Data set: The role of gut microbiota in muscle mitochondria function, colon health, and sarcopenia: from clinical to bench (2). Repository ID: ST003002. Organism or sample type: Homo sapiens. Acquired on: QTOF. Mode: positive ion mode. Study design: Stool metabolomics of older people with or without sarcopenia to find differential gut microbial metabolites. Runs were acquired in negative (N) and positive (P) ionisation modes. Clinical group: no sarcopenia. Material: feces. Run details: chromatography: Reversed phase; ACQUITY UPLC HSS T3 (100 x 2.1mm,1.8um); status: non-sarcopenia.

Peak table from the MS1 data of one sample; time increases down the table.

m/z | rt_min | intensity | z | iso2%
403.7 | 4.07 | 7.5e2 | - | -
789.4 | 4.07 | 7.2e2 | - | -
484.8 | 4.07 | 6.1e2 | - | -
575.8 | 4.07 | 6.0e2 | - | -
367.1 | 4.07 | 4.5e2 | - | -
291.1 | 4.07 | 3.5e2 | - | -
299.1 | 4.07 | 3.3e2 | - | -
206.1 | 4.08 | 8.0e2 | - | -
244.0 | 4.08 | 7.9e2 | - | -
222.1 | 4.08 | 7.7e2 | - | -
554.3 | 4.08 | 7.2e2 | - | -
556.3 | 4.08 | 5.5e2 | - | -
176.1 | 4.08 | 4.2e2 | - | -
285.1 | 4.08 | 3.4e2 | - | -
91.1 | 4.08 | 3.1e2 | - | -
380.2 | 4.08 | 8.5e2 | - | -
361.2 | 4.08 | 3.2e2 | - | -
868.5 | 4.09 | 1.6e3 | 1 | -
443.3 | 4.09 | 9.5e2 | - | -
445.8 | 4.09 | 8.9e2 | - | -
873.5 | 4.09 | 6.5e2 | - | -
278.2 | 4.09 | 5.8e2 | - | -
86.1 | 4.09 | 3.0e2 | - | -
432.2 | 4.11 | 6.3e2 | - | -
331.1 | 4.11 | 4.2e2 | - | -
309.1 | 4.11 | 2.6e2 | - | -
130.1 | 4.11 | 2.6e2 | - | -
597.3 | 4.12 | 9.9e2 | - | -
575.8 | 4.12 | 9.2e2 | - | -
597.8 | 4.12 | 7.4e2 | - | -
109.1 | 4.12 | 6.5e2 | - | -
576.3 | 4.12 | 6.3e2 | - | -
595.3 | 4.13 | 1.0e3 | - | -
504.3 | 4.13 | 9.9e2 | - | -
506.8 | 4.13 | 8.2e2 | - | -
578.3 | 4.13 | 5.9e2 | - | -
504.8 | 4.13 | 5.0e2 | - | -
507.3 | 4.13 | 4.1e2 | - | -
828.5 | 4.13 | 1.1e3 | - | -
167.1 | 4.13 | 6.0e2 | - | -
359.2 | 4.13 | 4.8e2 | - | -
833.5 | 4.13 | 3.5e2 | - | -
423.3 | 4.14 | 7.4e2 | - | -
619.8 | 4.15 | 6.7e2 | - | -
79.0 | 4.15 | 2.8e2 | - | -
617.3 | 4.16 | 1.3e3 | - | -
597.9 | 4.16 | 8.4e2 | - | -
465.3 | 4.16 | 7.5e2 | - | -
251.1 | 4.16 | 3.2e2 | - | -
197.1 | 4.16 | 2.7e2 | - | -
619.3 | 4.17 | 1.4e3 | 1 | -
467.8 | 4.17 | 9.2e2 | - | -
912.5 | 4.17 | 6.8e2 | - | -
600.3 | 4.17 | 6.1e2 | - | -
247.1 | 4.17 | 4.3e2 | - | -
528.8 | 4.18 | 1.3e3 | - | -
526.8 | 4.18 | 1.0e3 | - | -
529.3 | 4.18 | 7.5e2 | - | -
598.4 | 4.18 | 6.1e2 | - | -
214.1 | 4.18 | 5.1e2 | - | -
281.2 | 4.18 | 3.7e2 | - | -
531.3 | 4.18 | 5.0e2 | - | -
396.2 | 4.19 | 7.0e2 | - | -
392.2 | 4.19 | 4.4e2 | - | -
872.5 | 4.20 | 6.2e2 | - | -
445.3 | 4.20 | 5.7e2 | - | -
447.8 | 4.20 | 4.4e2 | - | -
394.2 | 4.20 | 3.2e2 | - | -
639.3 | 4.21 | 1.7e3 | - | -
641.3 | 4.21 | 1.2e3 | - | -
619.9 | 4.21 | 8.2e2 | - | -
266.1 | 4.21 | 4.1e2 | - | -
622.3 | 4.21 | 3.9e2 | - | -
237.1 | 4.21 | 3.3e2 | - | -
339.0 | 4.21 | 2.6e2 | - | -
641.8 | 4.22 | 6.8e2 | - | -
620.4 | 4.22 | 4.3e2 | - | -
267.1 | 4.22 | 3.4e2 | - | -
207.1 | 4.23 | 6.2e2 | - | -
487.3 | 4.23 | 6.0e2 | - | -
175.0 | 4.23 | 4.2e2 | - | -
548.8 | 4.23 | 1.4e3 | - | -
257.0 | 4.23 | 1.2e3 | - | -
551.3 | 4.23 | 8.6e2 | - | -
253.1 | 4.24 | 4.2e2 | - | -
661.4 | 4.25 | 1.2e3 | - | -
641.9 | 4.25 | 5.5e2 | - | -
642.4 | 4.25 | 3.4e2 | - | -
663.3 | 4.26 | 1.3e3 | 1 | -
181.0 | 4.26 | 1.1e3 | - | -
467.3 | 4.26 | 5.6e2 | - | -
385.2 | 4.26 | 5.5e2 | - | -
263.0 | 4.26 | 3.4e2 | - | -
311.1 | 4.26 | 2.7e2 | - | -
663.8 | 4.27 | 6.5e2 | - | -
141.0 | 4.27 | 4.7e2 | - | -
334.2 | 4.27 | 8.2e2 | - | -
567.3 | 4.27 | 5.1e2 | - | -
580.8 | 4.27 | 5.1e2 | - | -
339.1 | 4.27 | 4.2e2 | - | -
